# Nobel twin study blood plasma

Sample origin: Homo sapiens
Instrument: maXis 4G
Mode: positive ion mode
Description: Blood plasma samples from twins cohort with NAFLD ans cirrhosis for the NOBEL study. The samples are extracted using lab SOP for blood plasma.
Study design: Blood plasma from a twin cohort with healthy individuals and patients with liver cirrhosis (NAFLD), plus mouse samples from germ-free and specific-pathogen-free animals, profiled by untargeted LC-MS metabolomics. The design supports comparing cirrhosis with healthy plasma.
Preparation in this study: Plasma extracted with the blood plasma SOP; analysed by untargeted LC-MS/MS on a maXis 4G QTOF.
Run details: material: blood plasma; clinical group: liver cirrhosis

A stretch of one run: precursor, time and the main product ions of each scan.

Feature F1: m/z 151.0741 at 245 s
++++ [over 60%]	151.0745
+++ [25 to 60%]	107.0841
++ [5 to 25%]	82.9470	87.0456	91.0336	106.0759	110.9757	111.0370	112.9336	128.0211

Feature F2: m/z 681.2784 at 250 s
++++ [over 60%]	299.1408	429.1719
+++ [25 to 60%]	271.1417
++ [5 to 25%]	255.0818	323.1515	333.1291	351.1332	532.9662	564.9986	679.2762

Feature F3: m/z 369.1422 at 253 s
++++ [over 60%]	337.1163	369.1457
+++ [25 to 60%]	367.2139
++ [5 to 25%]	124.0880	163.0721	221.0914	277.0739	322.1039	329.3524	355.4192

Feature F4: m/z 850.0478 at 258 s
++++ [over 60%]	808.0015
++ [5 to 25%]	129.1029	215.0660	250.9067	293.1732	489.3160	675.9782	700.9571	808.9993	850.0414

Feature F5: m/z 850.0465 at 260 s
++++ [over 60%]	807.9939
++ [5 to 25%]	299.9249	386.0129	431.9488	480.2745	622.5008	629.3375	807.7714	808.9993	850.0504

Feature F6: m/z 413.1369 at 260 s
++++ [over 60%]	142.9384
++ [5 to 25%]	129.0705	144.9391	169.1976	181.1046	249.9444	253.1825	272.2109	352.1630	413.1404

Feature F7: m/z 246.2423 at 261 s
++++ [over 60%]	246.2440
++ [5 to 25%]	102.0887	106.0853	124.0841	143.0357	172.1122	182.9552	185.1517	193.1341	229.2355

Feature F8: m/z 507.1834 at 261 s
++++ [over 60%]	443.1442
+++ [25 to 60%]	113.9641	459.1086
++ [5 to 25%]	154.9338	177.9563	343.1379	344.1327	425.1305	461.1446	464.1150

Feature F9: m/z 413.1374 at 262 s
++++ [over 60%]	142.9390
++ [5 to 25%]	185.1314	254.2048	259.1163	272.2100	272.9738	339.0465	349.2345	394.2144	413.1416

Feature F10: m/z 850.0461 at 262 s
++++ [over 60%]	808.0016
++ [5 to 25%]	95.0618	227.1803	248.9115	271.2065	625.7498	654.6580	718.0740	809.0024	850.0470

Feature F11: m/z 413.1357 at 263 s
++++ [over 60%]	142.9389
++ [5 to 25%]	144.9397	169.1017	187.1470	237.1725	271.2056	339.2084	352.1601	360.7851	413.1322

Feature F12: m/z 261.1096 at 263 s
++++ [over 60%]	261.1122
++ [5 to 25%]	102.9711	120.9492	135.9449	164.9855	168.0726	193.0022	204.9931	231.0939	238.9879

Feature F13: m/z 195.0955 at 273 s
++++ [over 60%]	138.0635
+++ [25 to 60%]	113.9663	121.0990	135.1123	136.0455	151.0848	152.0146	154.0611	154.1154	170.9688

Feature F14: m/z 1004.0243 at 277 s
++++ [over 60%]	943.9965
+++ [25 to 60%]	944.9956
++ [5 to 25%]	80.9458	125.0338	204.0936	450.8468	458.6633	481.8848	489.2877	707.9596

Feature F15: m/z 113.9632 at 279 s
++++ [over 60%]	113.9618
++ [5 to 25%]	99.5088

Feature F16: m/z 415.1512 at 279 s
++++ [over 60%]	142.9368
+++ [25 to 60%]	415.1459
++ [5 to 25%]	99.9795	256.2081	258.1991	342.2305	354.1846	360.0724	377.2334	407.6632

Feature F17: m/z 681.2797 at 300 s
++++ [over 60%]	299.1376	429.1674
+++ [25 to 60%]	225.1017	239.1466	649.2593
++ [5 to 25%]	236.1125	266.1220	397.0258	430.1870	526.2513

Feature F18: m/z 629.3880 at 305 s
++++ [over 60%]	381.3115
+++ [25 to 60%]	199.1505	213.1620	383.3242	593.3651
++ [5 to 25%]	80.9469	116.0680	345.1444	399.3321	575.3472

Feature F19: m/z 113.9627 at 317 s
++++ [over 60%]	113.9635
+++ [25 to 60%]	90.9461
++ [5 to 25%]	86.0588	95.0837	97.0702

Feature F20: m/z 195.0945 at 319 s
++++ [over 60%]	133.9670	135.0394	139.0688	165.9910
+++ [25 to 60%]	84.9607	85.0999	146.9959	155.0612	190.9858

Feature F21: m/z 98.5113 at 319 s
++++ [over 60%]	87.0036
+++ [25 to 60%]	96.0068
++ [5 to 25%]	77.9989	82.9950	86.0045	88.0034

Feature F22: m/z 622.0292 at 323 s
++++ [over 60%]	622.0275
++ [5 to 25%]	204.9719	291.9404	393.9677	540.0100
+ [up to 5%]	167.9445	257.1292	267.9433	289.9398	477.9905

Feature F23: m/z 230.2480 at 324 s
++++ [over 60%]	230.2506
++ [5 to 25%]	109.1058	128.9848	138.9408	146.9922	171.0039	176.9838	179.1423	203.1010	212.2092

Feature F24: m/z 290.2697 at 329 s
++++ [over 60%]	290.2714
++ [5 to 25%]	106.0724	122.0790	127.0049	194.0054	220.9436	223.1220	239.2008	242.2478	270.1870

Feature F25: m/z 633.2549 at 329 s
++++ [over 60%]	299.1380	633.2584
++ [5 to 25%]	214.1125	239.1151	241.0903	255.1138	301.1215	311.1325	429.1697	488.4235

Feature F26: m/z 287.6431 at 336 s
++++ [over 60%]	181.0314	184.0694	240.0971	249.1809
+++ [25 to 60%]	84.9607	175.0373	201.9566	213.1739	230.0707	251.2001

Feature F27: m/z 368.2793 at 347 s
++++ [over 60%]	368.2805
+++ [25 to 60%]	85.0275
++ [5 to 25%]	144.0990
+ [up to 5%]	109.1033	123.1143	133.0986	189.1570	215.9830	229.1374	241.1460

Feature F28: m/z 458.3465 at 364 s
++++ [over 60%]	458.3502
++ [5 to 25%]	85.0269	152.9629	196.9149	200.8857	209.1893	242.1502	270.2535	280.1648	432.4631

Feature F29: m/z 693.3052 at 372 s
++++ [over 60%]	437.1940
+++ [25 to 60%]	438.1928
++ [5 to 25%]	439.2070	569.0901
+ [up to 5%]	110.0703	272.8813	277.1478	533.1697	573.8962

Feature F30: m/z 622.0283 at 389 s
++++ [over 60%]	622.0298
++ [5 to 25%]	245.9352	265.9416	274.9294	331.9551	540.0064	558.0137
+ [up to 5%]	269.9348	290.0037	351.9656

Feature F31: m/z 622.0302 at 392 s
++++ [over 60%]	622.0301
++ [5 to 25%]	540.0098
+ [up to 5%]	168.0022	204.9759	245.9337	246.9202	267.9400	391.9774	475.9865	477.9927

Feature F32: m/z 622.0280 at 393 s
++++ [over 60%]	622.0290
++ [5 to 25%]	186.9679	477.9905	540.0052	558.0191
+ [up to 5%]	227.9234	245.9431	248.9138	269.9339	311.9398

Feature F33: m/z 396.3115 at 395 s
++++ [over 60%]	85.0283	396.3126
++ [5 to 25%]	124.1080	137.0967	141.1160	191.1783	238.1780	238.9839	287.1991	335.1439

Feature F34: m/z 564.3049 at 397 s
++++ [over 60%]	505.2311	564.3097
+++ [25 to 60%]	104.1078	146.9794
++ [5 to 25%]	149.1343	184.0739	359.2625	414.9996	506.2295	507.2518

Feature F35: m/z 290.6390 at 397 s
++++ [over 60%]	104.1056	119.0866	184.0746
+++ [25 to 60%]	86.0947	131.0865	209.0491	240.1018	262.2468	273.0287	286.9333

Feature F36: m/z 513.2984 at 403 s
++++ [over 60%]	104.1057	457.2327
+++ [25 to 60%]	458.2368
++ [5 to 25%]	86.0935	124.9962	127.0301	146.9810	335.1472	413.2047	511.3326

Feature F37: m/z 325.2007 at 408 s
++++ [over 60%]	209.1174
+++ [25 to 60%]	237.1111	269.1389	293.1746	325.2021
++ [5 to 25%]	153.0531	191.1056	210.1211	238.1137	270.1469

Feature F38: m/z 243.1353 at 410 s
++++ [over 60%]	243.1356
++ [5 to 25%]	127.0056	141.9449	160.1019	176.9857	200.9748	201.0801	209.1929	210.1150	215.0167

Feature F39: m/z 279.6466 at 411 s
++++ [over 60%]	184.0760	240.1001
+++ [25 to 60%]	124.9997
++ [5 to 25%]	86.0978	104.1070	112.9914	154.9394	162.9467	210.9644	228.9808

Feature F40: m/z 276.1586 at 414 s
++++ [over 60%]	276.1604
++ [5 to 25%]	202.1227	260.1248	261.1331
+ [up to 5%]	186.0891	188.1031	203.1243	246.1101	251.0828	274.2736

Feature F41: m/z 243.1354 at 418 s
++++ [over 60%]	243.1362
++ [5 to 25%]	77.0037	133.1020	147.1182	181.1564	186.0101	186.0881	215.0957	220.1174	226.1745

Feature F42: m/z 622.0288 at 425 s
++++ [over 60%]	622.0308
++ [5 to 25%]	363.2924	540.0055	558.0168
+ [up to 5%]	227.9259	245.9340	274.9287	413.9695	455.9828	475.9988

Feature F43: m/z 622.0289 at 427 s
++++ [over 60%]	622.0306
++ [5 to 25%]	104.1075	269.9363	289.9428	290.9307	331.9493	335.2272	351.9699	524.7968	540.0048

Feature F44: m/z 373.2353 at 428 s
++++ [over 60%]	373.2374
++ [5 to 25%]	125.0017	129.0518	184.0720	185.0959	191.9707	246.0532	266.2833	362.8694	371.2126

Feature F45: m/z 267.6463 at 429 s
++++ [over 60%]	240.0994
+++ [25 to 60%]	184.0723
++ [5 to 25%]	86.0936	104.1062	112.9901	124.9973	131.0003	162.9440	166.0607	181.0266

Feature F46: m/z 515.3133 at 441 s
++++ [over 60%]	104.1064	459.2475
+++ [25 to 60%]	313.2743	515.3106
++ [5 to 25%]	86.0952	146.9820	162.9479	184.0735	460.2508	478.3279

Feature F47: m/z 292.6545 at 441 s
++++ [over 60%]	184.0733
+++ [25 to 60%]	104.1055	112.9913	136.9313
++ [5 to 25%]	86.0963	118.9208	131.0005	162.9475	210.9633	254.1101

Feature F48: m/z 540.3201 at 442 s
++++ [over 60%]	184.0732
+++ [25 to 60%]	104.1059
++ [5 to 25%]	124.9989	162.9473	166.0610	540.3201
+ [up to 5%]	146.9788	163.0125	478.3231	537.3165

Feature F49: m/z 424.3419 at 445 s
++++ [over 60%]	424.3408
++ [5 to 25%]	85.0282	115.9589	144.0998	184.0706	208.9872	216.9781	253.1329	367.1953	401.2343

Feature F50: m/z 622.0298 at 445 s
++++ [over 60%]	622.0281
++ [5 to 25%]	104.1064	164.9568	232.9265	247.9286	455.9880	540.0110
+ [up to 5%]	228.9094	393.9761	475.9933

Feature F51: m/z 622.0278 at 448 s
++++ [over 60%]	622.0291
++ [5 to 25%]	227.9263	246.9187	267.9448	287.9492	334.9251	340.2924	393.9685	406.2007	540.0070

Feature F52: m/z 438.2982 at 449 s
++++ [over 60%]	438.3000
+++ [25 to 60%]	266.2826
++ [5 to 25%]	267.2873	284.2929	420.2857
+ [up to 5%]	155.0113	364.2661	383.2968	395.2475	421.2853

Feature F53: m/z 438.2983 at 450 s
++++ [over 60%]	266.2846	438.2994
+++ [25 to 60%]	267.2879
++ [5 to 25%]	155.0096	284.2969	338.2823	364.2586	395.2559	420.2809	421.2914

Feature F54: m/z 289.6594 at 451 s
++++ [over 60%]	131.0008	146.0175	162.9448	184.0706	214.9412	240.0998	272.9766
+++ [25 to 60%]	110.1020	124.9939	281.1544

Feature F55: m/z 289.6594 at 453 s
++++ [over 60%]	81.0695	184.0739	240.0986
+++ [25 to 60%]	136.9324	227.0287	252.9588	256.0053	258.0022	265.2603	272.9925

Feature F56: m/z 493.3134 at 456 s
++++ [over 60%]	493.3130
++ [5 to 25%]	184.0719
+ [up to 5%]	104.1066	125.0003	127.0375	142.0594	200.0951	313.2760	478.3321	491.3431

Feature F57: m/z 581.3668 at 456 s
++++ [over 60%]	581.3681
+ [up to 5%]	148.0806	164.9409	171.0621	218.0827	243.1133	262.9966	331.1737	542.2686	579.4246

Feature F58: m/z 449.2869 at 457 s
++++ [over 60%]	449.2870
++ [5 to 25%]	429.3457
+ [up to 5%]	219.1628	227.9888	290.1665	345.0222	403.4131	422.7714	429.1707	447.3606

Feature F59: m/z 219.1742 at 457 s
++++ [over 60%]	219.1756
++ [5 to 25%]	95.0601	119.0841	153.9690	161.1261	165.0918	171.9872	177.0076	177.0668	189.1715

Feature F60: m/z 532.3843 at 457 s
++++ [over 60%]	473.2716	515.3707	530.3098	532.3793
+++ [25 to 60%]	104.1071	133.0860	277.2144	299.1920	513.3317	529.3411

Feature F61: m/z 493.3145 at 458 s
++++ [over 60%]	493.3154
+++ [25 to 60%]	184.0729
++ [5 to 25%]	104.1033	125.0017
+ [up to 5%]	87.1014	167.1115	244.1435	336.0286	339.1573	341.1690

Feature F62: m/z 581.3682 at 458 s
++++ [over 60%]	581.3682
++ [5 to 25%]	174.0093	264.2688	269.1938	317.1809	330.4117	379.1481	463.3025	464.8680	478.3292

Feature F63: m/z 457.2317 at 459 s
++++ [over 60%]	457.2306
++ [5 to 25%]	120.9678	121.1019	147.0045	259.1990	293.2466	337.2429	337.2680	410.3170	437.3279

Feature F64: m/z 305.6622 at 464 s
++++ [over 60%]	305.6650
+++ [25 to 60%]	240.1017
++ [5 to 25%]	112.9916	139.0273	149.0148	180.9557	184.0750	231.9340	264.9109	274.1822

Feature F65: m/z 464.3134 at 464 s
++++ [over 60%]	464.3151
+++ [25 to 60%]	292.3064
++ [5 to 25%]	98.9818	177.0890	184.0721	293.3057	310.3027	390.2667	446.3135	447.1912

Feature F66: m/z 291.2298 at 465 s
++++ [over 60%]	291.2315
++ [5 to 25%]	104.1039	137.1383	145.0559	199.1457	234.0630	251.0910	258.2368	270.1662	278.1591

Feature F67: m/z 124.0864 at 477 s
++++ [over 60%]	124.0854
++ [5 to 25%]	111.9914

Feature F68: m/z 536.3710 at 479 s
++++ [over 60%]	184.0730	536.3765
++ [5 to 25%]	86.0931	168.8657	191.0110	195.0120	341.2404	399.2571	456.7692	534.2875

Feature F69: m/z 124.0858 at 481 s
++++ [over 60%]	124.0843
++ [5 to 25%]	84.9568	85.0400	105.9333

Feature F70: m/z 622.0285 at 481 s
++++ [over 60%]	622.0283
++ [5 to 25%]	184.0701	248.9762	272.9435	540.0073	619.3192
+ [up to 5%]	227.9228	228.9090	253.0520	475.9944

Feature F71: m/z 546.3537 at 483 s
++++ [over 60%]	546.3547
+++ [25 to 60%]	146.9805	341.3050	487.2824
++ [5 to 25%]	86.0949	240.0996	342.3142	488.2798	543.3431	543.8406

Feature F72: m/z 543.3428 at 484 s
++++ [over 60%]	146.9803
+++ [25 to 60%]	86.0937	487.2757
++ [5 to 25%]	184.0754	341.3029	342.3063	363.2820	493.0040	507.4855	543.3400

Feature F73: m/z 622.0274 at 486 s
++++ [over 60%]	622.0295
++ [5 to 25%]	184.0722	267.9392
+ [up to 5%]	252.9287	289.9365	295.9655	311.9500	413.9761	477.9981	540.0108

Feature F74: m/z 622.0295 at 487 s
++++ [over 60%]	622.0280
+++ [25 to 60%]	184.0715
++ [5 to 25%]	341.3033	455.9876	540.0032	620.4028
+ [up to 5%]	342.2977	395.9584	477.9860	558.0366

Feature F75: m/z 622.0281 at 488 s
++++ [over 60%]	622.0295
++ [5 to 25%]	184.0738	283.0172	341.3065	373.9616	393.9721	443.2451	540.0062	558.0147	620.3619

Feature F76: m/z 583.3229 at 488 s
++++ [over 60%]	155.0084	341.3051
+++ [25 to 60%]	109.1003	184.0703	565.3064
++ [5 to 25%]	317.0470	378.3488	394.0092	427.8938	465.2383

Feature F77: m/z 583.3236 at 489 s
++++ [over 60%]	155.0116
+++ [25 to 60%]	421.2682
++ [5 to 25%]	301.1508	341.2755	341.3111	342.3125	429.3142	532.0445	565.3230	580.4321

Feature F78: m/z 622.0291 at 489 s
++++ [over 60%]	622.0329
+++ [25 to 60%]	341.3063
++ [5 to 25%]	203.0529	265.0066	283.0175	393.9701	443.2538	461.2615	539.9849	540.0212

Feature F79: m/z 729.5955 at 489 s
++++ [over 60%]	184.0726
++ [5 to 25%]	124.9990	185.0759	390.2695	639.2899	727.4646	729.5949
+ [up to 5%]	515.6926	573.8185	687.6363

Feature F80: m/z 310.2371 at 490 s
++++ [over 60%]	181.0851	237.1498
+++ [25 to 60%]	107.0480	149.0583	184.0715	240.0985	282.1666	291.1740	300.1720
++ [5 to 25%]	299.1507

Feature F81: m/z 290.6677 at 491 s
++++ [over 60%]	99.1152	104.1069	124.1177	131.0018	139.0333	167.0393	209.0884	231.1213	252.9543	256.0252

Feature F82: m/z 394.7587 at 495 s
++++ [over 60%]	184.0764	291.1685
+++ [25 to 60%]	206.9693	227.0621	325.1463	355.1608	376.1796
++ [5 to 25%]	100.1119	195.1041	302.1342

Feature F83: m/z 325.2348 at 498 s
++++ [over 60%]	325.2346
++ [5 to 25%]	79.0527	131.0482	139.0358	230.0034	253.0730	275.1712	293.2159	307.2914	323.2637

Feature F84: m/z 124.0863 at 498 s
++++ [over 60%]	124.0876
+++ [25 to 60%]	124.0389
++ [5 to 25%]	123.0443	123.0637	123.0902

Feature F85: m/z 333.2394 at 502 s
++++ [over 60%]	333.2385
++ [5 to 25%]	172.9535	175.1493	240.9301	278.1004	297.8502	314.0238	331.2248	331.2727	331.3221

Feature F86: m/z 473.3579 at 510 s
++++ [over 60%]	473.3516
+++ [25 to 60%]	95.0837
++ [5 to 25%]	163.1097	165.1669	205.1038	337.2979	359.2633	361.2373	377.2671	412.2482

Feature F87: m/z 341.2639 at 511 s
++++ [over 60%]	341.2669
++ [5 to 25%]	81.0697	91.0567	113.0903	124.9998	144.0861	185.0811	187.1502	264.2697	275.8318

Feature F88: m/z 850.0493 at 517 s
++++ [over 60%]	184.0735	807.9969
++ [5 to 25%]	184.0418	321.2527	475.2979	501.1138	822.3348	846.5468	847.5660	850.0491

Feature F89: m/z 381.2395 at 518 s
++++ [over 60%]	381.2443
++ [5 to 25%]	124.9971	180.9541	261.1799	301.9745	310.1785	322.9053	343.2246	357.9033	374.2254

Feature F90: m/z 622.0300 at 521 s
++++ [over 60%]	622.0323
++ [5 to 25%]	164.9630	289.9445	292.9190	352.9261	393.9735	478.3425	540.0100	558.0137	620.4494

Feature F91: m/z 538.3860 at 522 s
++++ [over 60%]	184.0751	538.3882
+++ [25 to 60%]	536.4044
++ [5 to 25%]	104.1047	115.0594	127.0054	168.9843	185.0720	421.8127	498.4896

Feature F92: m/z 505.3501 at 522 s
++++ [over 60%]	505.3490
+++ [25 to 60%]	107.0855	181.0302	283.1851	467.7487	489.3467
++ [5 to 25%]	184.0696	265.2674	301.1610	469.3130

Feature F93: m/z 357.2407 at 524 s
++++ [over 60%]	357.2425
++ [5 to 25%]	130.8794	132.0239	143.0872	221.0225	277.1972	314.2382	316.9301	332.2999	355.2778

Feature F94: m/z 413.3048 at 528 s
++++ [over 60%]	413.3065
++ [5 to 25%]	119.0845	163.1118	165.0203	201.1283	229.1557	277.2103	369.3155	381.3279	405.7379

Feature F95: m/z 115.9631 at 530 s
++++ [over 60%]	115.9626
++ [5 to 25%]	92.9472

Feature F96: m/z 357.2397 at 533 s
++++ [over 60%]	357.2413
++ [5 to 25%]	263.2368	355.2799
+ [up to 5%]	83.0192	102.0406	137.0951	186.1260	282.0813	315.8157	355.3192

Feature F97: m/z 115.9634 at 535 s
++++ [over 60%]	115.9629
++ [5 to 25%]	76.9434	90.9469

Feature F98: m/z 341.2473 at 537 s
++++ [over 60%]	341.2485
+++ [25 to 60%]	143.0832
++ [5 to 25%]	129.0716	131.0881	167.0869	185.1353	209.0880	259.1735	291.2055	309.2173

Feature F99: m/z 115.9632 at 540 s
++++ [over 60%]	115.9629
++ [5 to 25%]	92.9501

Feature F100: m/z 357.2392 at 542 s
++++ [over 60%]	357.2399
++ [5 to 25%]	355.2317	355.2836
+ [up to 5%]	109.1010	173.1031	174.1350	257.1956	313.2170	317.1826	340.0045
